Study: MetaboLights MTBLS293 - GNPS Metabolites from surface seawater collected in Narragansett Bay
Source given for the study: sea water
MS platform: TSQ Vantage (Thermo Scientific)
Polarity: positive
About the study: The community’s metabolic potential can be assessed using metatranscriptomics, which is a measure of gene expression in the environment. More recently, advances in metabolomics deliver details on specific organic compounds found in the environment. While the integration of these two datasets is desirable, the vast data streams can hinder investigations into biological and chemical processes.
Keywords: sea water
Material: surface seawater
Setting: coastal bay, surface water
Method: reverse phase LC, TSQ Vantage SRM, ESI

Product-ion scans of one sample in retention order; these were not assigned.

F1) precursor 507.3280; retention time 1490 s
169.910 = 49 / 198.985 = 67 / 215.088 = 44 / 227.199 = 46 / 243.065 = 217 / 287.231 = 72 / 347.163 = 41 / 368.366 = 41 / 375.401 = 46 / 381.296 = 772 / 382.309 = 368 / 421.234 = 999 / 422.316 = 215 / 435.123 = 141 / 471.162 = 97 / 489.213 = 156

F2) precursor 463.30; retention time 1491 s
155.115 = 43 / 199.167 = 174 / 215.095 = 144 / 243.173 = 75 / 337.174 = 999 / 338.212 = 205 / 377.135 = 399 / 378.075 = 76 / 391.322 = 46 / 417.361 = 41 / 445.267 = 167 / 446.185 = 52

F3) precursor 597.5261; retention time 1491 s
268.284 = 150 / 330.053 = 158 / 344.800 = 269 / 362.061 = 392 / 369.370 = 870 / 401.140 = 160 / 436.184 = 466 / 473.426 = 211 / 485.537 = 323 / 488.263 = 163 / 507.374 = 292 / 515.485 = 203 / 517.168 = 330 / 523.477 = 779 / 524.455 = 983 / 527.447 = 161 / 538.312 = 163 / 541.030 = 999 / 553.339 = 364 / 561.503 = 171 / 562.423 = 320 / 563.303 = 379 / 566.957 = 690 / 568.469 = 242 / 569.430 = 811 / 570.360 = 238 / 579.935 = 312 / 581.311 = 198

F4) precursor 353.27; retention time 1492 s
117.064 = 43 / 134.937 = 43 / 144.989 = 58 / 149.181 = 96 / 161.211 = 67 / 171.131 = 54 / 173.081 = 44 / 207.159 = 73 / 216.982 = 48 / 226.992 = 120 / 233.015 = 90 / 237.031 = 60 / 241.088 = 40 / 261.170 = 999 / 262.869 = 45 / 271.933 = 63 / 279.319 = 165 / 282.200 = 40 / 283.048 = 49 / 285.259 = 51 / 299.304 = 115 / 311.926 = 76 / 317.222 = 243 / 318.356 = 45 / 335.254 = 666 / 336.052 = 112

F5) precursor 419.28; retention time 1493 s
154.848 = 90 / 170.958 = 81 / 293.113 = 999 / 293.926 = 43 / 333.063 = 126 / 401.153 = 101 / 402.254 = 41

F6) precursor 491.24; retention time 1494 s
267.254 = 43 / 316.938 = 50 / 446.094 = 999 / 453.330 = 86 / 473.315 = 195 / 474.229 = 139 / 482.762 = 100

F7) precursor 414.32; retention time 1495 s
396.158 = 62 / 397.101 = 999

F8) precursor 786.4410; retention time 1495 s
249.282 = 181 / 253.111 = 147 / 267.159 = 125 / 271.163 = 145 / 303.322 = 224 / 309.278 = 140 / 313.205 = 176 / 398.969 = 147 / 415.319 = 202 / 529.730 = 276 / 559.326 = 132 / 561.288 = 182 / 565.337 = 114 / 580.555 = 166 / 607.416 = 999 / 621.114 = 143 / 628.341 = 132 / 633.390 = 176 / 669.422 = 532 / 689.836 = 149 / 704.646 = 136 / 706.509 = 272 / 715.459 = 972 / 726.475 = 168 / 733.415 = 946 / 752.395 = 124 / 766.595 = 133 / 768.199 = 643

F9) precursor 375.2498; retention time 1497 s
157.166 = 49 / 173.165 = 65 / 200.186 = 51 / 203.257 = 52 / 208.128 = 75 / 213.088 = 394 / 235.063 = 44 / 243.084 = 79 / 245.927 = 74 / 249.060 = 999 / 251.255 = 52 / 252.091 = 75 / 259.073 = 89 / 273.176 = 45 / 275.164 = 66 / 289.329 = 69 / 292.168 = 80 / 297.161 = 46 / 307.210 = 138 / 311.140 = 193 / 313.967 = 47 / 315.124 = 102 / 317.270 = 147 / 329.086 = 94 / 334.125 = 63 / 339.237 = 48 / 347.085 = 73 / 357.191 = 390

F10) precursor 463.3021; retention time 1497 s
167.977 = 152 / 199.053 = 205 / 215.103 = 105 / 286.054 = 192 / 337.129 = 999 / 338.130 = 172 / 377.070 = 184 / 378.065 = 54 / 446.073 = 75 / 447.298 = 42

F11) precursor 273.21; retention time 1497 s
185.133 = 46 / 199.043 = 456 / 216.985 = 60 / 227.838 = 46 / 241.060 = 999 / 259.178 = 114

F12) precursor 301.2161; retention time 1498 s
117.121 = 100 / 131.074 = 75 / 133.126 = 50 / 145.022 = 95 / 159.031 = 147 / 167.094 = 84 / 173.035 = 172 / 175.053 = 41 / 181.149 = 52 / 185.181 = 89 / 195.113 = 102 / 197.190 = 47 / 199.243 = 194 / 201.165 = 116 / 209.217 = 129 / 213.091 = 62 / 227.241 = 75 / 237.278 = 139 / 239.121 = 53 / 241.155 = 238 / 245.219 = 59 / 255.082 = 243 / 259.245 = 110 / 265.195 = 533 / 273.177 = 82 / 283.154 = 999
